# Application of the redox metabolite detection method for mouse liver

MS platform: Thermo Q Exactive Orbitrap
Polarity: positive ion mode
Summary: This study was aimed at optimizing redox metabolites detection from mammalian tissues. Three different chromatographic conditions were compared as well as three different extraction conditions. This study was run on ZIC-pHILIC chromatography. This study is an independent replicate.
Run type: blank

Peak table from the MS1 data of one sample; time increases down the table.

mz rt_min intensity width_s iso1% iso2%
337.940 16.45 1.9e4 39 - -
155.982 16.45 1.3e4 26 - -
136.076 16.50 2.2e4 53 - -
202.933 16.50 1.7e4 9 - -
293.174 16.50 1.4e4 6 - -
125.038 16.53 2.0e4 20 - -
159.157 16.53 1.7e4 35 - -
118.065 16.53 1.7e4 51 - -
142.948 16.53 1.7e4 66 - -
255.231 16.53 1.3e4 14 - -
292.908 16.55 1.5e4 30 - -
302.868 16.55 1.4e4 17 - -
144.102 16.58 2.1e4 68 - -
294.206 16.58 2.0e4 6 - -
144.043 16.58 1.6e4 12 - -
154.134 16.58 1.3e4 8 - -
129.091 16.60 1.8e4 88 - -
394.352 16.60 1.7e4 35 - -
322.910 16.60 1.7e4 14 - -
408.272 16.60 1.5e4 14 - -
353.918 16.60 1.3e4 6 - -
268.190 16.63 1.9e4 29 - -
124.059 16.63 1.8e4 42 - -
251.047 16.65 1.9e4 11 - -
140.107 16.65 1.8e4 23 - -
234.134 16.65 1.7e4 9 - -
247.226 16.65 1.6e4 17 - -
179.990 16.68 1.9e4 94 - -
146.081 16.68 1.9e4 42 - -
309.227 16.68 1.8e4 66 - -
143.070 16.68 1.6e4 14 - -
137.071 16.68 1.4e4 20 - -
184.133 16.70 1.9e4 29 - -
125.038 16.70 1.8e4 14 - -
180.087 16.70 1.8e4 32 - -
142.948 16.70 1.7e4 12 - -
150.091 16.70 1.5e4 11 - -
453.876 16.70 1.5e4 17 - -
156.077 16.73 1.8e4 54 - -
572.487 16.73 1.7e4 41 - -
100.039 16.73 1.7e4 12 - -
75.093 16.75 2.2e4 77 - -
163.112 16.75 2.1e4 91 - -
499.205 16.75 2.1e4 9 - -
230.175 16.75 1.9e4 30 - -
124.076 16.75 1.7e4 39 - -
550.217 16.75 1.6e4 20 - -
88.112 16.75 1.6e4 32 - -
173.081 16.75 1.4e4 15 - -
136.112 16.75 1.4e4 14 - -
314.146 16.78 2.2e4 26 - -
344.227 16.78 1.7e4 14 - -
172.141 16.78 1.6e4 21 - -
193.122 16.80 1.6e4 29 - -
155.047 16.80 1.3e4 20 - -
202.933 16.80 1.3e4 20 - -
151.075 16.83 2.0e4 110 - -
165.091 16.83 1.8e4 24 - -
468.389 16.83 1.8e4 18 - -
240.096 16.83 1.7e4 23 - -
302.869 16.83 1.3e4 20 - -
439.220 16.83 1.2e4 20 - -
294.206 16.85 1.9e4 33 - -
298.922 16.85 1.7e4 17 - -
127.087 16.85 1.5e4 38 - -
120.089 16.85 1.4e4 17 - -
116.002 16.88 2.4e4 207 - -
227.200 16.88 1.6e4 12 - -
170.093 16.88 1.5e4 12 - -
418.893 16.90 2.5e4 92 - -
182.009 16.90 1.9e4 41 - -
476.394 16.90 1.7e4 21 - -
174.112 16.93 2.0e4 39 - -
175.112 16.93 1.8e4 20 - -
215.164 16.93 1.8e4 32 - -
136.076 16.93 1.7e4 18 - -
108.044 16.93 1.5e4 39 - -
118.065 16.93 1.5e4 18 - -
465.376 16.95 1.7e4 15 - -
380.336 16.95 1.6e4 23 - -
237.169 16.98 2.3e4 161 - -
235.154 16.98 2.0e4 18 - -
220.199 16.98 1.5e4 26 - -
329.015 16.98 1.3e4 9 - -
370.982 16.98 1.3e4 15 - -
256.175 16.98 1.3e4 27 - -
170.154 16.98 1.2e4 20 - -
326.146 17.00 2.0e4 30 - -
269.004 17.00 1.5e4 21 - -
166.046 17.00 1.4e4 11 - -
400.882 17.03 2.3e4 88 - -
162.099 17.03 1.8e4 95 - -
352.971 17.03 1.8e4 27 - -
213.185 17.03 1.6e4 66 - -
164.930 17.05 1.6e4 18 - -
539.163 17.05 1.4e4 12 - -
405.299 17.08 2.2e4 44 - -
444.331 17.08 2.0e4 24 - -
180.087 17.08 1.9e4 18 - -
179.128 17.08 1.7e4 30 - -
708.487 17.10 2.2e4 21 - -
412.850 17.10 2.1e4 30 - -
182.024 17.10 1.8e4 65 - -
96.044 17.10 1.7e4 42 - -
332.162 17.10 1.6e4 12 - -
148.025 17.10 1.5e4 35 - -
143.070 17.10 1.3e4 24 - -
177.112 17.13 2.6e4 30 - -
200.201 17.13 1.9e4 23 - -
832.239 17.13 1.3e4 14 - -
284.294 17.15 1.6e4 24 - -
335.945 17.15 1.4e4 30 - -
112.076 17.15 1.4e4 15 - -
124.097 17.15 1.2e4 11 - -
374.865 17.18 1.7e4 20 - -
413.884 17.21 2.4e4 127 - -
453.902 17.21 2.1e4 77 - -
251.046 17.21 2.0e4 42 - -
133.101 17.21 1.6e4 14 - -
305.268 17.21 1.4e4 14 - -
127.050 17.21 1.4e4 12 - -
186.112 17.21 1.3e4 17 - -
338.894 17.21 1.2e4 12 - -
140.107 17.23 2.0e4 30 - -
144.102 17.23 1.9e4 48 - -
154.134 17.23 1.8e4 57 - -
114.111 17.23 1.8e4 12 - -
468.389 17.23 1.5e4 9 - -
178.903 17.23 1.4e4 8 - -
152.071 17.26 2.2e4 44 - -
125.107 17.26 2.1e4 115 - -
185.184 17.26 1.8e4 12 - -
125.038 17.28 2.0e4 33 - -
166.097 17.28 1.6e4 18 - -
195.138 17.28 1.4e4 9 - -
308.279 17.28 1.3e4 17 - -
488.300 17.28 1.3e4 11 - -
124.076 17.31 1.9e4 30 - -
219.971 17.31 1.6e4 45 - -
154.948 17.31 1.6e4 20 - -
184.133 17.31 1.6e4 18 - -
210.112 17.31 1.6e4 21 - -
220.199 17.31 1.4e4 17 - -
269.004 17.31 1.3e4 14 - -
128.143 17.31 1.1e4 11 - -
137.096 17.33 2.1e4 109 - -
460.269 17.33 2.0e4 27 - -
254.175 17.33 1.9e4 20 - -
154.123 17.33 1.7e4 86 - -
100.039 17.36 2.2e4 14 - -
686.200 17.36 2.1e4 23 - -
208.133 17.36 2.0e4 35 - -
175.112 17.36 1.8e4 14 - -
152.107 17.36 1.7e4 9 - -
193.122 17.36 1.7e4 35 - -
96.081 17.36 1.6e4 15 - -
234.134 17.36 1.4e4 12 - -
328.994 17.36 1.4e4 14 - -
155.047 17.38 1.6e4 12 - -
277.179 17.38 1.5e4 15 - -
88.112 17.41 2.1e4 21 - -
550.217 17.41 1.8e4 30 - -
360.864 17.41 1.8e4 12 - -
480.233 17.41 1.7e4 18 - -
539.163 17.41 1.2e4 11 - -
166.064 17.43 1.8e4 78 - -
270.279 17.43 1.3e4 20 - -
476.198 17.43 1.3e4 14 - -
235.154 17.46 1.8e4 11 - -
448.349 17.46 1.3e4 15 - -
708.487 17.48 1.9e4 23 - -
512.415 17.48 1.8e4 29 - -
118.065 17.48 1.6e4 6 - -
164.128 17.48 1.5e4 29 - -
182.009 17.48 1.4e4 18 - -
125.038 17.51 2.4e4 18 - -
141.066 17.51 1.9e4 169 - -
353.917 17.51 1.8e4 12 - -
489.397 17.51 1.2e4 8 - -
191.128 17.53 2.3e4 136 - -
124.041 17.53 1.9e4 57 - -
240.096 17.53 1.7e4 14 - -
294.206 17.53 1.7e4 17 - -
139.087 17.53 1.5e4 20 - -
137.025 17.53 1.3e4 11 - -
200.173 17.53 1.2e4 14 - -
87.044 17.56 2.2e4 95 - -
187.097 17.56 1.8e4 27 - -
144.043 17.56 1.7e4 29 - -
760.217 17.56 1.7e4 18 - -
408.272 17.56 1.4e4 24 - -
335.944 17.56 1.2e4 17 - -
188.942 17.56 1.1e4 12 - -
164.107 17.58 1.9e4 21 - -
326.146 17.58 1.8e4 26 - -
121.086 17.58 1.5e4 26 - -
277.957 17.58 1.4e4 26 - -
468.389 17.58 1.4e4 8 - -
124.112 17.58 1.3e4 11 - -
221.117 17.58 1.2e4 11 - -
